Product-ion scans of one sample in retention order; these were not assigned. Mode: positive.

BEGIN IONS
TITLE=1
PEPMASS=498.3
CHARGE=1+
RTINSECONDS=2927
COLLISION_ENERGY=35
315.2 35
327.2 21
351.2 35
355.2 22
357.1 217
369.1 154
371.2 25
381.2 21
383.2 999
393.2 79
413.1 364
425.2 484
439.2 347
481.2 552
END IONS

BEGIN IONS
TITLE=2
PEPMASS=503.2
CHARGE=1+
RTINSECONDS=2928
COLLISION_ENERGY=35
239.2 32
255.1 57
269.1 239
270.1 130
283.1 471
284.2 21
298.0 999
299.2 33
433.2 51
445.2 142
461.2 139
470.3 41
471.3 53
488.2 400
489.1 27
END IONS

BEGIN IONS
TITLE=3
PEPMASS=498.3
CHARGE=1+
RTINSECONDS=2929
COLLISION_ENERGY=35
315.2 41
327.2 24
351.2 33
355.1 24
357.2 216
369.1 149
371.2 23
381.2 22
383.2 999
393.1 79
413.1 364
425.1 486
439.2 342
481.1 514
END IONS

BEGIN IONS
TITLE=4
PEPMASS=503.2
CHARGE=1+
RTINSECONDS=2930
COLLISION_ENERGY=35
238.7 21
255.2 41
269.1 300
270.2 152
283.1 509
284.1 22
297.3 173
298.1 999
299.2 48
429.3 26
433.3 37
445.3 184
447.3 26
461.3 153
470.4 24
471.3 89
473.3 22
488.2 575
489.3 23
END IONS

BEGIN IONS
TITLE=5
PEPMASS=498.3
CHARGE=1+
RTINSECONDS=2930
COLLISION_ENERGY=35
315.1 40
327.1 24
351.3 32
355.2 24
357.1 209
369.1 144
371.2 23
383.1 999
393.2 80
413.1 368
425.1 472
439.2 348
481.2 520
END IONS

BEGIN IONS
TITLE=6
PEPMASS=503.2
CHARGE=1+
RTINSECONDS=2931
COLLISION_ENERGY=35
255.2 38
269.1 335
270.2 109
283.2 428
297.1 101
298.2 999
299.2 47
433.3 42
445.2 136
447.2 23
461.3 135
470.2 27
471.3 60
488.2 418
489.2 36
END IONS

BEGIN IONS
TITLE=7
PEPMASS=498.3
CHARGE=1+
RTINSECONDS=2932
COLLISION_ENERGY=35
315.2 39
327.2 21
351.2 28
355.1 26
357.2 207
369.1 146
371.1 24
381.2 21
383.2 999
393.1 79
413.2 379
425.1 453
439.2 307
481.1 497
END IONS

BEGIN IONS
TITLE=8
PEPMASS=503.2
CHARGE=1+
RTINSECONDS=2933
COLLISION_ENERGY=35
239.1 23
255.2 47
269.1 326
270.1 159
283.1 530
284.1 23
297.2 131
298.1 999
299.1 40
429.3 37
433.2 79
445.2 184
461.3 114
471.3 63
473.2 28
488.1 481
489.1 47
END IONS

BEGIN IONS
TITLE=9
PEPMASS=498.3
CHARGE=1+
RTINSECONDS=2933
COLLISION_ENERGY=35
315.2 42
351.2 31
355.2 26
357.2 218
369.1 148
371.2 31
381.2 24
383.2 999
393.2 78
413.0 370
425.1 474
439.1 336
481.2 476
END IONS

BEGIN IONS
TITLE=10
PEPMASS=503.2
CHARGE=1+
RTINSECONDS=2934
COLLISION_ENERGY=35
239.1 50
255.2 35
269.1 307
270.1 131
283.2 545
297.3 119
298.2 999
299.2 54
433.3 56
445.2 167
446.1 31
447.3 33
461.2 157
470.2 29
471.3 68
473.3 51
488.2 474
489.1 50
END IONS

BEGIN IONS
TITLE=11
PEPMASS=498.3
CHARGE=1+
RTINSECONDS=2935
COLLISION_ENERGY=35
315.2 42
351.2 28
355.2 27
357.1 210
369.2 150
371.1 26
383.2 999
393.2 80
413.0 370
425.1 464
439.2 333
481.2 487
END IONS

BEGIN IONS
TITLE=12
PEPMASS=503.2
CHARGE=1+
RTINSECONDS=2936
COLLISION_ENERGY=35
239.1 31
255.1 49
269.1 330
270.2 139
283.1 537
284.2 36
297.3 117
298.1 999
299.2 35
429.3 38
433.2 62
445.2 165
447.2 24
461.3 130
471.3 55
473.4 29
488.2 485
489.2 35
END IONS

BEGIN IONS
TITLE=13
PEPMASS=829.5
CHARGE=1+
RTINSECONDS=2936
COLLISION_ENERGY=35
465.3 42
535.3 999
759.4 89
END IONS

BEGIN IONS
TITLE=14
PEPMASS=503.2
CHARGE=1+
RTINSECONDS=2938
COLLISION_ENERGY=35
255.1 65
269.1 267
270.2 173
283.1 461
284.2 22
297.3 91
298.2 999
299.2 45
433.3 47
434.2 31
435.2 21
445.1 125
461.2 126
470.1 27
471.2 57
488.2 439
489.3 43
END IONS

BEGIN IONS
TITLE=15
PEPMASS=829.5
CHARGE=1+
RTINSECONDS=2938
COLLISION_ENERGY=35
465.3 54
535.3 999
759.4 96
END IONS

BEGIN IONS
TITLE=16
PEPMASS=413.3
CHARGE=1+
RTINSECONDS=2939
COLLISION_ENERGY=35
191.2 63
245.3 156
273.2 999
END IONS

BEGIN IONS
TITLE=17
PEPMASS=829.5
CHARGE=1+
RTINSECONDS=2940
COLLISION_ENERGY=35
465.3 50
535.3 999
536.2 22
759.4 105
END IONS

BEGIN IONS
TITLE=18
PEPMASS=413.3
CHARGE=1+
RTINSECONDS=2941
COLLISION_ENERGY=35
191.2 69
245.2 149
273.2 999
END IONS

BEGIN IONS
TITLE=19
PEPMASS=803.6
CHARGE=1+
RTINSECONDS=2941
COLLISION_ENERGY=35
231.5 93
253.2 118
285.3 121
333.4 101
352.7 105
393.2 107
411.2 111
413.4 104
465.1 103
503.1 107
553.5 232
605.6 105
607.4 208
623.6 308
627.6 109
638.0 141
638.7 217
641.4 283
679.4 133
683.6 92
691.3 216
705.4 119
717.2 102
729.3 572
734.4 289
735.3 269
736.6 163
737.5 312
747.4 999
757.6 238
759.4 228
765.2 110
767.2 124
771.2 248
775.1 127
785.4 693
END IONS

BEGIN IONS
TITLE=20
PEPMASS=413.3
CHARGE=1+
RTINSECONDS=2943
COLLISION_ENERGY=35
191.1 68
245.1 156
273.2 999
END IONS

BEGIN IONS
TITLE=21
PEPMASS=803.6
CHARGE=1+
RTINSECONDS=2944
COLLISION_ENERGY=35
351.2 66
393.3 152
405.4 78
409.5 89
509.3 77
519.4 199
533.3 76
553.4 93
623.4 110
638.6 99
639.6 67
641.2 243
645.1 82
651.6 65
656.5 87
661.2 78
673.3 220
678.7 81
690.7 104
691.4 228
709.4 75
715.6 77
717.3 76
719.3 195
729.4 110
732.4 75
734.3 131
735.3 310
736.6 136
737.5 168
745.5 113
747.2 732
748.4 90
759.3 187
775.4 136
785.3 999
END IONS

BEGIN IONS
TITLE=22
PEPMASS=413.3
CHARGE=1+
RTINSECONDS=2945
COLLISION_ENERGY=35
191.1 65
245.2 151
273.2 999
END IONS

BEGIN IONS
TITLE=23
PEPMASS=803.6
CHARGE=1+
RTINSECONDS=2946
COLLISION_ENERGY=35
284.2 91
349.2 216
352.9 104
391.3 109
393.4 201
395.2 113
407.4 134
459.8 131
551.4 110
554.0 283
623.5 220
638.4 174
639.3 107
641.4 460
656.4 97
666.0 164
675.1 118
678.3 109
690.6 139
691.4 104
715.5 146
728.8 182
729.4 107
734.3 304
735.1 154
737.4 284
743.6 152
745.2 151
747.3 999
759.2 168
765.4 157
767.3 97
771.6 95
775.3 109
785.4 728
788.2 126
END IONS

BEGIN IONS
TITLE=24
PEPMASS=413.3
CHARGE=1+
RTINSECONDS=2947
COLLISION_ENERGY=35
191.1 57
245.2 151
273.2 999
END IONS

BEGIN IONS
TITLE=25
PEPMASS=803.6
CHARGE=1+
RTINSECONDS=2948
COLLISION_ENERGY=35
375.2 158
393.5 112
413.4 225
419.3 88
453.6 112
457.3 110
473.2 83
475.3 148
509.4 181
520.4 77
547.3 97
549.3 91
592.3 104
637.6 175
638.5 90
639.6 231
641.3 200
661.3 81
680.6 95
686.9 124
691.3 204
717.5 105
720.2 117
723.9 93
729.2 307
735.3 281
736.7 380
737.5 456
743.6 77
745.5 190
747.3 459
757.6 75
759.4 168
767.4 132
771.2 159
785.4 999
END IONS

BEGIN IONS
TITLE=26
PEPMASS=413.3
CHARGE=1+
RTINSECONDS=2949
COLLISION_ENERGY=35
191.2 68
245.2 143
273.3 999
END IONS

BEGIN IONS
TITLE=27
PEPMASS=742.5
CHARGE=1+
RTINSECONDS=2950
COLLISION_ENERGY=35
267.0 73
285.2 125
335.3 135
413.5 35
414.4 30
527.5 33
545.3 999
562.3 141
563.2 666
606.3 49
607.4 37
630.5 30
641.5 25
655.6 33
673.6 36
684.0 30
685.3 29
686.3 23
693.4 55
707.0 39
723.6 35
724.7 50
725.5 81
END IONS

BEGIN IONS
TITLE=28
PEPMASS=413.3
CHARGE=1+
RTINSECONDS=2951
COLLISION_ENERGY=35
191.2 59
245.2 137
273.2 999
END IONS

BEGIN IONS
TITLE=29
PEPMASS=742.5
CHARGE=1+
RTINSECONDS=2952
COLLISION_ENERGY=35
267.1 39
285.2 118
335.3 142
351.2 25
413.3 101
414.3 32
485.4 30
527.1 63
545.3 999
561.6 31
562.5 59
563.2 447
606.5 42
607.3 64
628.2 25
630.2 29
638.4 26
643.8 25
645.6 34
655.5 154
656.3 33
657.5 37
673.4 33
674.9 30
680.3 23
683.7 42
685.5 48
686.3 36
687.2 58
693.2 108
694.0 38
707.4 31
723.3 43
724.3 142
725.4 176
728.1 25
END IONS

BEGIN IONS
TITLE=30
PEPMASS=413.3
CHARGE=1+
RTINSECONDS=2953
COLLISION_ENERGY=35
191.2 72
245.2 152
261.2 22
273.2 999
383.4 31
END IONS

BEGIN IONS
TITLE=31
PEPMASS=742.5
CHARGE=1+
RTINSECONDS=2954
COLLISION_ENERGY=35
267.2 82
285.3 247
335.3 177
353.4 39
401.3 26
413.4 49
414.4 82
518.4 45
527.3 86
533.5 41
545.4 999
562.4 99
563.3 423
589.3 31
607.4 58
628.3 52
629.4 32
630.3 54
645.5 65
646.3 53
655.9 204
656.8 25
657.8 24
669.8 47
671.4 39
684.8 25
686.4 73
687.3 58
692.7 79
693.5 138
706.6 36
707.6 51
709.0 30
723.5 30
724.5 161
725.5 157
END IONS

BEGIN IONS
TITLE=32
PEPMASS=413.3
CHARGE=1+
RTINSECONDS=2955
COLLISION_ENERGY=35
191.2 63
245.2 145
261.2 59
273.2 999
383.4 54
END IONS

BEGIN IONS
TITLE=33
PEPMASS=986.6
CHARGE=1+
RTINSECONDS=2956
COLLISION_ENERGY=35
405.1 25
497.3 34
569.2 96
659.4 482
660.8 38
729.3 81
731.3 999
825.6 181
831.5 21
941.5 28
968.5 34
END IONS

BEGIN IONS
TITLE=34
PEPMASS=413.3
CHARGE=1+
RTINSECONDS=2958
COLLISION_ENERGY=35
191.1 65
245.2 213
261.2 225
273.2 999
383.4 179
395.3 33
END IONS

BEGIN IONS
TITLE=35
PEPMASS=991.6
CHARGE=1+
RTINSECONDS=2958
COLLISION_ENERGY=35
405.2 22
519.4 88
551.4 46
615.3 33
681.4 999
682.4 32
713.3 414
829.5 138
879.5 24
893.5 77
END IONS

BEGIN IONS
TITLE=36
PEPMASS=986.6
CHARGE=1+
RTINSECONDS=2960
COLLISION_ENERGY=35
405.2 23
471.3 20
497.3 92
569.3 142
659.5 346
660.5 31
729.3 87
730.3 31
731.4 999
824.6 31
825.5 140
831.4 39
917.4 54
926.9 24
927.6 30
928.3 21
967.6 21
968.4 35
END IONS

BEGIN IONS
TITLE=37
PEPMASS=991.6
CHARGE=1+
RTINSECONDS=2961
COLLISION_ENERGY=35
405.3 37
519.3 97
551.3 62
615.4 33
681.4 999
682.4 26
713.4 589
829.5 143
879.4 29
893.5 84
END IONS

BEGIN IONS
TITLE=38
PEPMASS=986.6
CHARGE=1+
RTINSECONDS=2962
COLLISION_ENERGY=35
405.1 22
439.3 20
497.4 62
569.4 104
659.5 611
660.7 20
729.4 135
730.6 154
731.4 999
825.6 213
831.3 50
927.5 69
943.3 22
950.1 33
967.5 29
968.7 28
END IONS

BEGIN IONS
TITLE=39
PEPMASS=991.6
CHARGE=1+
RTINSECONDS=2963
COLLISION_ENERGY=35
405.3 30
519.4 93
551.3 79
615.3 58
681.4 999
682.5 34
713.3 859
714.3 23
829.5 182
879.4 29
893.5 96
END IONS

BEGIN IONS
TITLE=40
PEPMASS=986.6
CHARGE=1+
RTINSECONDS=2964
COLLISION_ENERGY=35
405.2 21
497.3 81
569.3 121
659.4 479
660.4 31
729.4 84
731.4 999
823.5 26
825.5 176
887.5 22
917.5 29
967.8 48
968.6 33
END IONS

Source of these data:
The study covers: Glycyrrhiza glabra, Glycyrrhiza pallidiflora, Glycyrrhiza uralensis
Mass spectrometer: LTQ-FT (Thermo Fisher Scientific)
Run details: isolate: KDRI2022_SE34_GG0001; organism: Glycyrrhiza glabra; tissue: leaf
Study: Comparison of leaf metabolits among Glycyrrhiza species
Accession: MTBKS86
